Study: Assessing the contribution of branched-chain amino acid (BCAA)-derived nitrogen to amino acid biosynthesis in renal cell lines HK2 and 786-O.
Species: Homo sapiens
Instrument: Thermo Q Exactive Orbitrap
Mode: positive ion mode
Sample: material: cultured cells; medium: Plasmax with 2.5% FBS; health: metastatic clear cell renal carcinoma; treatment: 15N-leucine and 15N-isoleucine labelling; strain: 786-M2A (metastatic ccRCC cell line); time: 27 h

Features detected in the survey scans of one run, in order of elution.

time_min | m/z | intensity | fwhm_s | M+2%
1.51 | 412.268 | 3.4e5 | 10 | -
1.51 | 231.158 | 3.1e5 | 8 | -
1.51 | 306.263 | 2.9e5 | 8 | -
1.51 | 729.588 | 2.8e5 | 6 | -
1.51 | 366.284 | 2.8e5 | 5 | -
1.51 | 662.436 | 2.6e5 | 9 | -
1.51 | 328.320 | 2.6e5 | 9 | -
1.51 | 336.201 | 2.3e5 | 10 | -
1.51 | 442.279 | 2.3e5 | 8 | -
1.51 | 355.331 | 1.8e5 | 6 | -
1.54 | 81.393 | 1.1e6 | 6 | -
1.54 | 694.420 | 1.1e6 | 8 | -
1.54 | 227.200 | 1.0e6 | 13 | -
1.54 | 440.280 | 9.7e5 | 12 | -
1.54 | 530.284 | 8.6e5 | 17 | -
1.54 | 554.287 | 7.7e5 | 10 | -
1.54 | 159.065 | 7.4e5 | 8 | -
1.54 | 689.556 | 7.2e5 | 12 | -
1.54 | 413.252 | 7.1e5 | 10 | -
1.54 | 236.112 | 6.3e5 | 8 | -
1.54 | 117.070 | 5.6e5 | 17 | -
1.54 | 107.049 | 5.3e5 | 10 | -
1.54 | 431.351 | 4.6e5 | 18 | -
1.54 | 556.301 | 4.4e5 | 9 | -
1.54 | 508.302 | 3.9e5 | 9 | -
1.54 | 313.158 | 3.6e5 | 16 | -
1.54 | 432.258 | 3.5e5 | 6 | -
1.54 | 171.137 | 3.5e5 | 8 | -
1.54 | 335.163 | 3.3e5 | 9 | -
1.54 | 209.096 | 2.8e5 | 14 | -
1.54 | 205.085 | 2.7e5 | 13 | -
1.54 | 163.110 | 2.6e5 | 8 | -
1.54 | 596.333 | 2.3e5 | 5 | -
1.56 | 672.406 | 1.1e6 | 9 | -
1.56 | 550.349 | 9.5e5 | 10 | -
1.56 | 451.229 | 8.3e5 | 12 | -
1.56 | 343.168 | 7.2e5 | 18 | -
1.56 | 428.299 | 6.4e5 | 10 | -
1.56 | 421.258 | 6.3e5 | 7 | -
1.56 | 525.305 | 6.1e5 | 8 | -
1.56 | 277.179 | 6.1e5 | 10 | -
1.56 | 379.247 | 5.8e5 | 12 | -
1.56 | 716.433 | 5.8e5 | 9 | -
1.56 | 613.357 | 5.3e5 | 9 | -
1.56 | 591.344 | 5.3e5 | 12 | -
1.56 | 209.153 | 5.2e5 | 10 | -
1.56 | 339.179 | 5.2e5 | 10 | -
1.56 | 445.242 | 4.8e5 | 9 | -
1.56 | 635.370 | 4.7e5 | 8 | -
1.56 | 411.236 | 4.6e5 | 8 | -
1.56 | 101.059 | 4.5e5 | 13 | -
1.56 | 569.331 | 4.4e5 | 9 | -
1.56 | 738.445 | 4.1e5 | 10 | -
1.56 | 343.132 | 4.1e5 | 16 | -
1.56 | 326.304 | 3.9e5 | 16 | -
1.56 | 249.184 | 3.8e5 | 14 | -
1.56 | 427.231 | 3.8e5 | 8 | -
1.56 | 431.094 | 3.3e5 | 12 | -
1.56 | 517.260 | 2.9e5 | 8 | -
1.56 | 415.319 | 2.6e5 | 17 | -
1.56 | 221.117 | 2.2e5 | 8 | -
1.56 | 530.322 | 2.1e5 | 9 | -
1.58 | 736.430 | 1.1e6 | 9 | -
1.58 | 435.234 | 1.1e6 | 10 | -
1.58 | 526.291 | 9.3e5 | 9 | -
1.58 | 98.984 | 9.1e5 | 42 | -
1.58 | 500.321 | 7.5e5 | 14 | -
1.58 | 462.268 | 6.9e5 | 10 | -
1.58 | 528.307 | 6.6e5 | 8 | -
1.58 | 399.246 | 6.2e5 | 8 | -
1.58 | 467.224 | 5.6e5 | 9 | -
1.58 | 547.318 | 5.5e5 | 9 | -
1.58 | 155.046 | 4.9e5 | 9 | -
1.58 | 235.153 | 4.7e5 | 6 | -
1.58 | 444.259 | 4.6e5 | 10 | -
1.58 | 524.335 | 4.4e5 | 9 | -
1.58 | 443.271 | 3.7e5 | 12 | -
1.58 | 572.332 | 3.7e5 | 9 | -
1.58 | 325.158 | 3.6e5 | 22 | -
1.58 | 725.556 | 3.5e5 | 17 | -
1.58 | 488.269 | 3.5e5 | 13 | -
1.58 | 500.269 | 3.4e5 | 9 | -
1.58 | 544.295 | 3.3e5 | 5 | -
1.58 | 460.274 | 3.3e5 | 8 | -
1.58 | 696.436 | 3.1e5 | 10 | -
1.58 | 438.296 | 3.1e5 | 9 | -
1.58 | 228.195 | 2.5e5 | 9 | -
1.60 | 207.159 | 9.8e5 | 9 | -
1.60 | 480.307 | 9.4e5 | 9 | -
1.60 | 239.127 | 9.3e5 | 10 | -
1.60 | 503.293 | 8.9e5 | 8 | -
1.60 | 608.385 | 8.8e5 | 10 | -
1.60 | 192.138 | 8.4e5 | 10 | -
1.60 | 436.354 | 8.3e5 | 9 | -
1.60 | 158.154 | 8.2e5 | 29 | -
1.60 | 372.222 | 7.5e5 | 9 | -
1.60 | 377.232 | 5.9e5 | 9 | -
1.60 | 652.410 | 5.5e5 | 13 | -
1.60 | 416.248 | 5.1e5 | 8 | -
1.60 | 481.279 | 4.7e5 | 9 | -
